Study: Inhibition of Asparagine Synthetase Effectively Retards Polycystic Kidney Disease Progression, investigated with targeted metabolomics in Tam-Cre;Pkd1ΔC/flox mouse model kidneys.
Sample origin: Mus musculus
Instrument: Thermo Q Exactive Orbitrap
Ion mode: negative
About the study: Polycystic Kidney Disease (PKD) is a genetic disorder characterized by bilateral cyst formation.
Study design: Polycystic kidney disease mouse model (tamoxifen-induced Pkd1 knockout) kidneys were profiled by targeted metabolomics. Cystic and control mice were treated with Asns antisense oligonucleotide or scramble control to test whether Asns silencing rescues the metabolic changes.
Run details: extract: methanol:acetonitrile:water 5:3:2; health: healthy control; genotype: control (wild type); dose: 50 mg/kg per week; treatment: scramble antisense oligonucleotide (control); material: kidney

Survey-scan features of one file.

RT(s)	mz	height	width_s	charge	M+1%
37	145.014	2.9e5	2	-	-
37	85.030	2.8e5	2	-	-
37	125.001	2.7e5	1	-	-
37	214.036	2.4e5	1	-	-
37	165.837	2.3e5	2	-	-
37	272.944	2.1e5	2	-	-
37	396.115	1.9e5	2	-	-
37	321.050	1.9e5	1	-	-
37	212.999	1.9e5	2	-	-
37	363.035	1.8e5	2	-	-
37	159.066	1.7e5	2	-	-
37	82.972	1.6e5	2	-	-
37	270.946	1.5e5	2	-	-
37	185.057	1.4e5	3	-	-
37	494.093	1.4e5	2	-	-
37	92.928	1.3e5	2	-	-
37	219.978	1.3e5	3	-	-
37	231.992	1.3e5	1	-	-
37	207.051	1.3e5	2	-	-
37	94.925	1.2e5	2	-	-
37	202.076	1.1e5	2	-	-
37	103.015	1.1e5	14	-	-
37	288.084	8.8e4	2	-	-
37	488.059	6.8e5	1	-	-
37	294.029	6.0e5	1	-	-
37	282.065	6.0e5	2	-	-
37	530.106	5.7e5	1	-	-
37	388.001	5.7e5	2	-	-
37	163.061	4.8e5	1	-	-
37	300.040	4.4e5	2	-	-
37	318.042	4.3e5	1	-	-
37	593.144	4.3e5	1	-	-
37	432.075	3.7e5	1	-	-
37	160.062	3.4e5	3	-	-
37	345.087	3.2e5	1	-	-
37	273.042	3.2e5	2	-	-
37	76.519	3.2e5	1	-	-
37	348.037	2.9e5	1	-	-
37	545.117	2.9e5	1	-	-
37	144.030	2.7e5	1	-	-
37	329.112	2.4e5	2	-	-
37	72.993	2.4e5	4	-	-
37	178.844	2.2e5	2	-	-
37	502.030	2.1e5	2	-	-
37	180.842	2.1e5	2	-	-
37	177.986	2.0e5	2	-	-
37	159.030	2.0e5	2	-	-
37	159.965	1.9e5	2	-	-
37	299.100	1.8e5	1	-	-
37	127.004	1.7e5	2	-	-
37	252.935	1.7e5	2	-	-
37	628.083	1.7e5	2	-	-
37	217.083	1.6e5	3	-	-
37	628.118	1.3e5	1	-	-
37	182.013	1.2e5	3	-	-
37	470.131	1.2e5	1	-	-
37	363.048	1.0e5	2	-	-
37	94.981	9.7e4	1	-	-
37	158.046	8.5e4	2	-	-
37	272.089	7.4e5	2	-	-
37	281.031	6.8e5	2	-	-
37	587.120	6.1e5	1	-	-
37	386.003	5.5e5	1	-	-
37	175.988	4.9e5	2	-	-
37	322.071	3.9e5	1	-	-
37	796.226	3.6e5	1	-	-
37	221.067	3.2e5	1	-	-
37	119.035	3.1e5	2	-	-
37	187.072	3.1e5	1	-	-
37	155.866	2.9e5	2	-	-
37	173.057	2.7e5	2	-	-
37	189.004	2.6e5	2	-	-
37	247.049	2.6e5	2	-	-
37	421.055	2.5e5	2	-	-
37	460.080	2.3e5	1	-	-
37	752.100	2.0e5	1	-	-
37	401.101	1.9e5	2	-	-
37	320.056	1.9e5	1	-	-
37	464.097	1.5e5	1	-	-
37	201.071	1.0e5	2	-	-
37	349.082	9.3e4	1	-	-
37	664.118	7.7e5	1	1	22
37	630.162	7.5e5	1	-	-
37	135.895	7.2e5	3	-	-
37	288.120	7.0e5	1	-	-
37	103.040	7.0e5	1	-	-
37	153.869	4.2e5	2	-	-
37	328.059	3.6e5	2	-	-
37	296.038	2.8e5	2	-	-
37	421.077	1.9e5	2	-	-
37	116.035	1.8e5	6	-	-
37	150.890	1.6e5	4	-	-
37	204.088	9.8e4	1	-	-
37	122.985	6.8e4	2	-	-
38	261.007	4.5e5	2	-	-
38	74.025	4.4e5	1	-	-
38	126.905	3.4e5	1	-	-
38	230.022	1.3e5	2	-	-
38	364.082	1.2e5	1	-	-
38	133.992	4.5e5	1	-	-
38	244.094	2.2e5	1	-	-
38	406.002	8.6e4	1	-	-
38	521.132	5.4e5	1	-	-
38	203.104	4.9e5	1	-	-
38	495.101	3.5e5	1	-	-
38	217.119	2.3e5	2	-	-
38	141.017	2.1e5	2	-	-
38	259.105	1.8e5	1	-	-
38	196.029	1.4e5	1	-	-
38	220.960	9.3e4	2	-	-
38	202.987	8.4e4	2	-	-
39	115.051	3.3e5	12	-	-
39	277.033	3.0e5	1	-	-
39	320.075	2.7e5	1	-	-
39	563.179	2.6e5	1	-	-
39	522.130	2.5e5	1	-	-
39	269.088	2.4e5	2	-	-
39	278.981	1.8e5	2	-	-
39	403.148	1.3e5	1	-	-
39	265.026	1.2e5	2	-	-
39	472.056	1.1e5	1	-	-
39	313.974	1.0e5	2	-	-
39	221.958	9.0e4	1	-	-
39	354.072	6.9e5	2	-	-
39	104.035	6.8e5	2	-	-
39	596.166	6.3e5	1	-	-
39	721.181	4.2e5	1	-	-
39	320.092	3.8e5	1	-	-
39	175.061	3.5e5	2	-	-
39	131.046	3.2e5	2	-	-
39	728.255	3.1e5	1	-	-
39	307.115	2.8e5	1	-	-
39	221.984	2.5e5	2	-	-
39	853.269	2.5e5	1	-	-
39	432.087	2.4e5	1	-	-
39	394.112	2.4e5	2	-	-
39	589.093	2.2e5	1	-	-
39	549.175	2.2e5	1	-	-
39	479.087	1.9e5	2	-	-
39	222.062	1.7e5	2	-	-
39	245.114	1.7e5	1	-	-
39	223.046	1.6e5	3	-	-
39	432.129	1.3e5	1	-	-
39	284.099	1.3e5	2	-	-
39	528.107	7.8e4	2	-	-
39	860.261	7.4e5	1	-	-
39	402.165	7.2e5	2	-	-
39	445.981	3.7e5	1	-	-
39	596.085	3.6e5	1	-	-
39	361.138	3.5e5	1	-	-
39	721.100	3.5e5	1	-	-
39	78.958	2.9e5	1	-	-
39	881.169	2.6e5	1	-	-
39	624.066	2.1e5	1	-	-
39	325.125	2.0e5	2	-	-
39	816.307	2.0e5	1	-	-
39	379.094	2.0e5	1	-	-
39	189.088	1.9e5	2	-	-
39	588.231	1.9e5	1	-	-
39	445.107	1.7e5	1	-	-
39	303.097	1.5e5	2	-	-
39	147.066	1.4e5	3	-	-
39	758.150	1.3e5	1	-	-
39	300.085	1.1e5	2	-	-
39	95.278	9.7e4	1	-	-
39	317.114	9.2e4	2	-	-
39	895.316	7.7e5	1	1	30
39	499.051	6.0e5	1	-	-
39	125.007	5.9e5	2	-	-
39	79.957	5.6e5	2	-	-
39	121.030	4.0e5	1	-	-
39	299.101	3.8e5	2	-	-
39	318.096	3.3e5	1	-	-
39	125.005	3.0e5	2	-	-
39	526.119	2.9e5	1	-	-
39	365.115	2.5e5	1	-	-
39	121.992	2.5e5	2	-	-
39	85.004	2.4e5	11	-	-
39	99.020	1.9e5	39	-	-
39	250.021	1.7e5	1	-	-
39	158.939	1.6e5	1	-	-
39	93.973	1.6e5	2	-	-
39	109.041	1.5e5	4	-	-
39	818.277	1.2e5	1	-	-
39	79.029	9.6e4	2	-	-
39	75.525	9.3e4	1	-	-
39	73.041	8.2e4	2	-	-
39	243.077	7.7e4	2	-	-
39	256.050	6.6e4	2	-	-
40	306.086	7.3e5	1	-	-
40	73.567	6.4e5	1	-	-
40	423.030	5.7e5	1	-	-
40	119.035	5.1e5	2	-	-
40	268.104	4.9e5	2	-	-
40	108.012	3.9e5	2	-	-
40	219.045	3.3e5	1	-	-
40	375.154	2.8e5	1	-	-
40	623.179	2.6e5	1	-	-
40	542.215	2.5e5	1	-	-
40	321.130	2.3e5	2	-	-
40	177.034	2.3e5	1	-	-
40	127.051	2.2e5	2	-	-
40	115.040	2.0e5	5	-	-
40	146.065	2.0e5	2	-	-
40	755.267	1.9e5	1	-	-
40	298.114	1.9e5	2	-	-
40	477.222	1.7e5	1	-	-
40	149.046	1.6e5	2	-	-
40	667.230	1.5e5	1	-	-
40	223.933	1.1e5	2	-	-
40	314.101	8.5e4	2	-	-
40	202.083	7.2e4	2	-	-
40	206.103	6.5e5	1	-	-
40	410.127	5.9e5	1	-	-
40	146.082	5.1e5	1	-	-
40	101.024	4.3e5	3	-	-
40	143.035	2.4e5	2	-	-
40	496.180	1.6e5	2	-	-
40	120.032	1.5e5	22	-	-
40	364.092	1.4e5	1	-	-
40	366.076	1.3e5	1	-	-
40	106.041	8.9e4	3	-	-
40	120.013	5.1e5	1	-	-
40	162.077	4.6e5	1	-	-
40	98.025	3.7e5	6	-	-
40	65.015	1.4e5	4	-	-
40	253.093	1.3e5	2	-	-
40	91.004	1.1e5	3	-	-
40	401.130	6.3e5	1	-	-
40	387.114	5.6e5	1	-	-
40	293.049	3.6e5	1	-	-
40	245.013	3.5e5	1	-	-
41	155.046	5.9e5	1	-	-
41	271.004	4.8e5	1	-	-
41	371.157	1.8e5	1	-	-
41	131.035	1.7e5	2	-	-
41	96.970	7.2e5	2	-	-
41	296.962	6.8e5	1	-	-
41	121.030	6.7e5	1	-	-
41	142.999	6.7e5	1	-	-
41	71.014	6.6e5	1	-	-
41	158.082	6.3e5	1	-	-
41	334.076	5.9e5	1	-	-
41	144.067	5.6e5	1	-	-
41	282.084	5.6e5	1	-	-
41	298.960	5.3e5	1	-	-
41	137.036	4.7e5	1	-	-
41	187.109	4.5e5	1	-	-
41	392.073	4.4e5	1	-	-
41	207.012	4.1e5	1	-	-
41	217.119	3.7e5	1	-	-
41	233.030	3.5e5	1	-	-
41	223.082	3.2e5	1	-	-
41	85.030	3.2e5	1	-	-
41	112.052	3.1e5	2	-	-
41	193.072	3.0e5	1	-	-
41	185.082	3.0e5	1	-	-
41	129.056	2.8e5	1	-	-
41	114.990	2.7e5	2	-	-
41	215.092	2.7e5	1	-	-
41	188.093	2.7e5	1	-	-
41	261.134	2.6e5	1	-	-
41	293.115	2.6e5	1	-	-
41	171.066	2.5e5	1	-	-
41	232.061	2.4e5	1	-	-
41	159.066	1.9e5	1	-	-
41	87.045	1.7e5	2	-	-
41	370.088	1.0e5	2	-	-
41	242.065	7.6e5	1	-	-
41	218.024	6.8e5	1	-	-
41	164.072	6.3e5	2	-	-
41	228.049	5.7e5	1	-	-
41	219.015	4.9e5	1	-	-
41	214.016	3.2e5	1	-	-
41	184.059	3.2e5	1	-	-
41	255.012	3.0e5	1	-	-
41	222.098	2.9e5	1	-	-
41	192.083	2.9e5	1	-	-
41	337.015	2.8e5	1	-	-
41	259.982	2.5e5	1	-	-
41	145.014	2.2e5	1	-	-
41	171.103	2.1e5	2	-	-
41	198.050	2.0e5	3	-	-
41	143.071	1.2e5	4	-	-
41	130.944	7.5e5	2	-	-
41	100.934	6.7e5	2	-	-
41	398.120	5.7e5	3	-	-
41	384.104	3.6e5	2	-	-
41	480.123	3.5e5	2	-	-
41	356.001	3.4e5	2	-	-
41	280.078	2.3e5	1	-	-
41	72.009	2.2e5	10	-	-
41	171.048	1.7e5	1	-	-
41	221.121	1.4e5	3	-	-
41	282.958	1.2e5	3	-	-
42	605.004	6.9e5	2	1	19
42	370.017	5.7e5	2	-	-
42	344.979	5.6e5	2	-	-
42	687.007	5.4e5	1	-	-
42	262.976	4.9e5	2	-	-
42	426.982	4.7e5	2	-	-
42	288.014	4.0e5	2	-	-
42	508.985	3.6e5	2	-	-
42	156.028	3.3e5	2	-	-
42	590.989	3.1e5	1	-	-
42	438.004	3.1e5	2	-	-
42	466.107	2.6e5	2	-	-
42	495.006	2.2e5	2	-	-
42	520.007	2.2e5	2	-	-
42	548.110	2.1e5	1	-	-
42	170.044	1.9e5	2	-	-
42	642.981	1.9e5	1	-	-
42	478.975	1.8e5	2	-	-
42	178.973	1.8e5	3	-	-
42	602.010	1.6e5	1	-	-
42	296.052	1.6e5	2	-	-
42	724.984	1.4e5	1	-	-
42	147.959	1.3e5	26	-	-
42	644.129	1.3e5	2	-	-
42	260.976	1.2e5	1	-	-
42	546.962	1.0e5	2	-	-
42	699.987	8.1e4	2	-	-
42	213.049	7.7e4	2	-	-
42	726.132	6.8e4	1	-	-
42	345.016	7.5e5	6	-	-
42	452.020	4.7e5	2	-	-
42	331.000	4.6e5	6	-	-
42	427.019	4.2e5	2	-	-
42	413.003	3.6e5	2	-	-
42	783.026	3.5e5	1	-	-
42	534.023	2.8e5	1	-	-
42	562.126	2.7e5	2	-	-
42	509.022	2.7e5	1	-	-
42	574.993	2.5e5	1	-	-
42	769.010	2.5e5	1	-	-
42	560.978	2.4e5	1	-	-
42	616.026	2.2e5	1	-	-
42	797.042	2.2e5	1	-	-
42	212.065	2.0e5	4	-	-
42	549.997	1.9e5	2	-	-
42	410.987	1.9e5	5	-	-
42	492.990	1.8e5	2	-	-
42	316.984	1.6e5	2	-	-
42	617.984	1.6e5	2	-	-
42	569.004	1.6e5	5	-	-
42	204.124	1.6e5	3	-	-
42	698.029	1.6e5	1	-	-
42	738.999	1.4e5	1	-	-
42	171.028	1.2e5	2	-	-
42	806.987	1.2e5	1	-	-
42	398.988	1.1e5	1	-	-
42	101.061	9.8e4	9	-	-
42	364.961	8.7e4	2	-	-
42	142.012	8.6e4	3	-	-
42	213.086	8.2e4	5	-	-
42	963.005	7.8e4	1	-	-
42	388.022	7.0e4	1	-	-
42	731.012	6.6e5	2	1	27
42	702.981	5.0e5	2	-	-
42	813.015	3.3e5	2	-	-
42	606.962	2.3e5	2	-	-
42	784.984	2.0e5	2	-	-
42	688.965	1.6e5	2	-	-
42	881.003	1.4e5	2	-	-
42	822.960	1.4e5	2	-	-
42	684.013	1.4e5	2	-	-
42	562.936	1.2e5	5	-	-
42	647.974	1.1e5	2	-	-
42	895.018	1.1e5	2	-	-
42	186.038	8.6e4	2	-	-
42	564.084	7.8e4	2	-	-
42	261.985	7.1e4	2	-	-
43	799.000	3.3e5	2	-	-
43	467.994	2.9e5	2	-	-
43	740.958	1.5e5	4	-	-
43	632.000	1.4e5	2	-	-
43	920.938	1.3e5	4	-	-
43	496.097	1.3e5	2	-	-
43	535.981	1.2e5	2	-	-
43	882.961	1.1e5	1	-	-
43	904.964	1.1e5	3	-	-
43	371.975	1.1e5	3	-	-
43	551.955	1.0e5	2	-	-
43	646.087	7.0e4	2	-	-
43	202.082	6.4e4	2	-	-
43	620.978	6.4e5	3	1	17
43	554.949	5.7e5	5	1	13
43	814.973	2.9e5	2	-	-
43	828.989	2.7e5	2	-	-
43	524.959	2.4e5	3	-	-
43	442.956	2.3e5	5	-	-
43	830.948	2.0e5	3	-	-
43	385.991	2.0e5	2	-	-
43	210.008	2.0e5	3	-	-
43	658.955	1.9e5	4	-	-
43	540.933	1.8e5	5	-	-
43	622.936	1.8e5	2	-	-
43	896.976	1.7e5	2	-	-
43	800.958	1.7e5	3	-	-
43	227.102	1.6e5	4	-	-
